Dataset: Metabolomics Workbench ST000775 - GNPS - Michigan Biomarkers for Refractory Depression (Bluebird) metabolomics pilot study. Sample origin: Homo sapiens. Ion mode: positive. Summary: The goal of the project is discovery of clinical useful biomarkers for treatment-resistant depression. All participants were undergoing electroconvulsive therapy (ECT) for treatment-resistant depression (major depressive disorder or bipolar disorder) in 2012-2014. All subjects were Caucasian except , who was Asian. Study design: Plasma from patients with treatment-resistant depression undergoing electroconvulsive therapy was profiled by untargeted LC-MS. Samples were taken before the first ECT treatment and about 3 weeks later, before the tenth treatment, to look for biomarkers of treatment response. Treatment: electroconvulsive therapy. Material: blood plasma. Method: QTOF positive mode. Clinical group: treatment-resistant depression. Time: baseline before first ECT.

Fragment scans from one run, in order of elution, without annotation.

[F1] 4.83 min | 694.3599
621.3085 [999]
694.3624 [167]
509.1829 [161]
579.5319 [152]
565.2426 [84]
453.1188 [43]
335.1747 [36]

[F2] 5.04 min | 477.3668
59.0632 [999]
477.3684 [893]
417.1608 [366]
335.1725 [328]
223.0438 [123]
361.0939 [81]
239.1312 [51]
305.0354 [38]
279.1209 [37]

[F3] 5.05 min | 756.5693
756.5621 [999]
545.5051 [679]
327.3038 [81]
353.3367 [75]
184.0726 [68]
189.1603 [62]
175.1465 [59]
205.1941 [57]
149.1336 [52]
641.5936 [50]
123.1225 [47]
161.1357 [44]
463.4287 [43]
285.2613 [42]
421.3852 [41]
375.2466 [39]
203.1794 [28]
271.2453 [25]
199.1549 [21]

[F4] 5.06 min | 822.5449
822.5562 [999]
804.5479 [145]
184.0731 [118]
804.5709 [73]
639.4933 [22]
787.5605 [18]
763.4839 [18]
763.5112 [18]
219.1781 [16]
604.3512 [16]
621.2835 [11]
616.1475 [11]
562.5173 [10]
763.5327 [9]
616.1703 [5]

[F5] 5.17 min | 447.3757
429.3891 [999]
195.0344 [449]
253.0893 [284]
371.0535 [73]
59.0617 [68]
116.9684 [53]
165.0892 [47]
389.0638 [46]

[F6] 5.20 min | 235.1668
235.1696 [999]
179.1057 [172]
193.0201 [159]
217.0176 [112]
218.1170 [50]
156.9999 [41]
111.0454 [36]
57.0716 [32]
95.0844 [17]
55.0565 [13]

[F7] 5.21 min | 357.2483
357.2502 [999]
348.2443 [404]
162.9463 [321]
236.2363 [108]
340.3209 [97]
184.0699 [82]
118.9216 [71]
240.0251 [70]
180.9578 [47]
239.1410 [46]
339.2349 [37]
136.9337 [35]
274.9777 [33]
59.0633 [29]
222.0170 [22]
104.1044 [20]
166.0627 [19]
318.7075 [18]
294.2032 [17]
69.0739 [12]
264.2723 [12]

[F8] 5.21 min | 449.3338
449.3389 [999]
59.0643 [884]
195.0414 [322]
253.0871 [138]
197.0311 [121]
390.9732 [57]
116.9694 [31]

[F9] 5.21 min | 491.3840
491.3832 [999]
59.0639 [639]
195.0372 [199]
431.3628 [148]

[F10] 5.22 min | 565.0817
371.0517 [999]
195.0350 [276]
329.0013 [103]
565.0738 [86]
310.9915 [63]
116.9687 [33]

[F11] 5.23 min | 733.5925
675.5414 [999]
184.0732 [401]
733.5891 [109]

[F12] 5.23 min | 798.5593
798.5546 [999]
780.5483 [478]
184.0735 [277]
697.5382 [59]
713.4879 [29]
697.4990 [25]
740.5501 [20]
698.5271 [20]
478.3147 [16]
125.0027 [16]

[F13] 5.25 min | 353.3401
353.3370 [999]
232.9824 [789]
293.0042 [620]
69.0721 [304]
148.8873 [282]
250.9928 [260]
146.8730 [240]
285.2788 [96]
233.9866 [73]
311.0204 [72]
59.0644 [66]
232.9546 [52]
294.0054 [35]
336.2496 [25]
335.3030 [25]

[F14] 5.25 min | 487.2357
417.1575 [999]
487.2346 [407]
427.0075 [172]
147.0208 [110]
361.0946 [104]
305.0349 [60]
445.0228 [55]
232.9847 [50]
147.1200 [50]
165.0295 [49]
229.0043 [44]
324.9096 [38]

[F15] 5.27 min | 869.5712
675.5402 [999]
184.0734 [206]
869.5653 [185]
811.2031 [59]
617.1779 [36]

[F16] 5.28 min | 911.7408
599.4370 [999]
911.7502 [978]
894.7211 [367]
175.1310 [77]
291.2150 [65]
233.1739 [57]
675.5452 [45]
349.2542 [44]
117.0896 [35]
717.5491 [33]

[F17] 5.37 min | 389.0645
195.0359 [999]
116.9678 [267]
371.0542 [178]
389.0650 [65]
134.9781 [38]

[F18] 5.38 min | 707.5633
707.5552 [999]
648.4849 [202]
524.4965 [144]
494.5084 [29]
184.0747 [20]
513.4645 [20]
677.9767 [19]
680.4689 [17]
500.4746 [16]
448.7854 [15]
518.4813 [13]
518.5061 [9]
492.4618 [7]
494.4828 [7]
280.2614 [6]

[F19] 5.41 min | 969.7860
969.7897 [999]
657.4762 [996]
952.7567 [225]
233.1733 [61]
175.1290 [57]
291.2129 [52]
349.2541 [40]
723.5377 [37]
909.5385 [35]

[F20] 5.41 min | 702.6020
184.0736 [999]
185.0769 [233]
684.5455 [51]
125.0001 [35]

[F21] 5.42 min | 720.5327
720.5354 [999]
621.3444 [187]
184.0741 [102]
518.4914 [66]
500.4828 [55]
616.1721 [52]
690.9926 [43]
680.4393 [23]
461.7874 [19]
185.0767 [19]
718.2101 [15]
662.5038 [13]
262.2527 [12]
500.4624 [10]
370.2570 [10]
695.4734 [10]
280.2675 [8]
636.4109 [8]
518.5219 [8]
654.4225 [7]
100.1126 [7]
650.4102 [7]
558.4938 [6]
346.0084 [6]

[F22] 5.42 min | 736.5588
678.5060 [999]
618.1791 [247]
184.0728 [213]
676.2286 [54]
617.1683 [49]
719.5392 [42]
283.2823 [30]

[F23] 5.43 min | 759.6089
701.5573 [999]
184.0731 [302]

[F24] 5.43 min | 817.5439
817.5414 [999]
219.1734 [777]
564.3409 [543]
688.3934 [254]
782.5127 [215]
346.1753 [162]
632.3280 [160]
744.4580 [137]
217.1582 [127]
759.5679 [99]
260.1675 [55]
720.5321 [42]
184.0729 [29]
576.2709 [28]
772.5314 [27]
526.2876 [23]

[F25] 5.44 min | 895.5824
701.5560 [999]
184.0730 [188]
895.5851 [178]

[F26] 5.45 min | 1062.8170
723.5392 [999]
701.5477 [598]
1062.8179 [398]
664.4611 [188]
617.1756 [143]
184.0732 [143]
724.5575 [106]
702.5740 [45]

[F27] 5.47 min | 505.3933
505.3986 [999]
59.0630 [414]
445.3725 [233]
427.3520 [104]
487.4409 [82]
165.0902 [39]
195.0347 [35]
311.2555 [32]
167.0667 [31]
399.3532 [23]
396.3824 [23]
370.2654 [22]
193.1194 [20]
487.3754 [19]
209.0812 [18]
203.1148 [16]
151.0746 [15]
167.0760 [15]
137.0646 [13]
135.0841 [13]
135.1185 [13]

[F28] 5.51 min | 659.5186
659.5094 [999]
518.4922 [899]
500.4855 [334]
641.5000 [107]
262.2503 [100]
598.4653 [62]
280.2632 [29]

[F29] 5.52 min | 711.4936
652.4673 [999]
528.4771 [592]
59.0629 [61]

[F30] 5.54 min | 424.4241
424.4247 [999]
59.0623 [809]
364.2639 [673]
239.1496 [561]
407.3329 [438]
364.2538 [362]
364.7519 [277]
133.0852 [223]
89.0619 [83]
149.0290 [79]
162.9482 [62]
355.2309 [61]
407.3556 [32]
364.2100 [31]
355.2641 [30]

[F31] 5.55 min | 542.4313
542.4301 [999]
114.0666 [453]
507.3429 [140]
469.3634 [65]
225.0069 [34]
253.0366 [33]
429.3681 [21]
243.0188 [20]
469.3803 [20]
428.3553 [16]

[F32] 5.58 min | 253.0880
195.0362 [999]
116.9683 [690]
59.0632 [381]
253.0895 [99]
134.9783 [58]
114.9532 [34]
88.9375 [33]

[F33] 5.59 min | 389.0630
195.0357 [999]
116.9683 [313]
371.0556 [197]
389.0624 [89]
134.9790 [41]

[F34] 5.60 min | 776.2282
776.2277 [999]
355.0687 [381]
371.1008 [308]
429.0917 [226]
445.1216 [201]
503.1061 [167]
184.0736 [161]
281.0503 [155]
341.0176 [136]
593.4513 [83]
297.0816 [76]
267.0024 [63]
741.1892 [59]
741.2249 [52]
519.1454 [49]
717.4411 [45]
389.1194 [42]
415.0381 [34]
185.0753 [33]
223.0614 [32]
221.0865 [28]
617.1716 [26]
207.0298 [17]
324.9828 [14]
359.0280 [14]
299.0657 [13]
315.0963 [13]
593.1627 [13]

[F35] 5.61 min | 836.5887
778.5309 [999]
836.5847 [314]
184.0726 [111]
651.5209 [31]

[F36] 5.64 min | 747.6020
689.5542 [999]
747.5959 [820]
184.0725 [543]

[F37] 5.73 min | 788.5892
730.5346 [999]
788.5872 [207]
184.0733 [163]

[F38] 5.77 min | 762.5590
762.5499 [999]
621.4839 [311]
184.0738 [156]
704.5170 [60]
577.5142 [23]

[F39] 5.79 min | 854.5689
854.5630 [999]
577.5150 [197]
184.0735 [159]
837.5438 [23]

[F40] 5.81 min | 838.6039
780.5465 [999]
838.5997 [182]
184.0725 [116]

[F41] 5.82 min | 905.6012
628.5330 [999]
905.5921 [346]
627.5300 [180]
888.5663 [159]
122.0817 [67]
711.4912 [57]
341.3013 [39]

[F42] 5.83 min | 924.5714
730.5321 [999]
924.5622 [319]
184.0718 [106]

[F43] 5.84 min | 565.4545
371.0536 [999]
565.4542 [982]
489.3939 [823]
59.0636 [288]
429.3726 [278]
195.0359 [264]
329.0078 [113]
268.9486 [55]
505.4356 [51]
550.4362 [50]
311.0021 [46]
353.0454 [41]
177.0903 [38]
548.4146 [30]

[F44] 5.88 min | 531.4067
531.4000 [999]
345.2178 [376]
105.0056 [182]
237.0806 [86]
59.0632 [32]
291.1886 [24]

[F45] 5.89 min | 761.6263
703.5698 [999]
184.0736 [295]
761.6205 [125]

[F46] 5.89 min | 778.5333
778.5303 [999]
719.4582 [131]
595.4668 [109]
184.0721 [45]
720.5389 [27]
573.4869 [27]
146.9806 [11]
703.5649 [9]
719.5336 [8]
776.0393 [5]

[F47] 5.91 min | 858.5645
858.5677 [999]
800.5695 [550]
184.0733 [198]
826.6043 [166]
703.5577 [134]
826.5718 [124]
761.5291 [103]
800.5303 [79]
544.3401 [65]
761.0185 [46]
673.5220 [44]
651.5230 [43]
633.4151 [42]
544.3135 [39]
761.5122 [31]
725.5428 [30]
262.0468 [27]
761.5529 [26]

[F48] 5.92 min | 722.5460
722.5441 [999]
520.5092 [95]
502.4973 [94]
693.0022 [57]
184.0737 [43]
682.4411 [32]
462.7918 [28]
703.5657 [16]
280.2678 [12]
185.0767 [10]
86.0960 [10]
264.2638 [9]
656.4058 [8]
346.0142 [8]
720.2158 [6]
693.5452 [6]

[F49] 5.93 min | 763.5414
705.5764 [999]
184.0726 [227]
704.5820 [145]
185.0773 [61]
763.5422 [56]

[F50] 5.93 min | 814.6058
756.5488 [999]
814.5989 [165]
184.0728 [144]

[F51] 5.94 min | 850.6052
792.5499 [999]
850.5934 [282]
184.0732 [118]
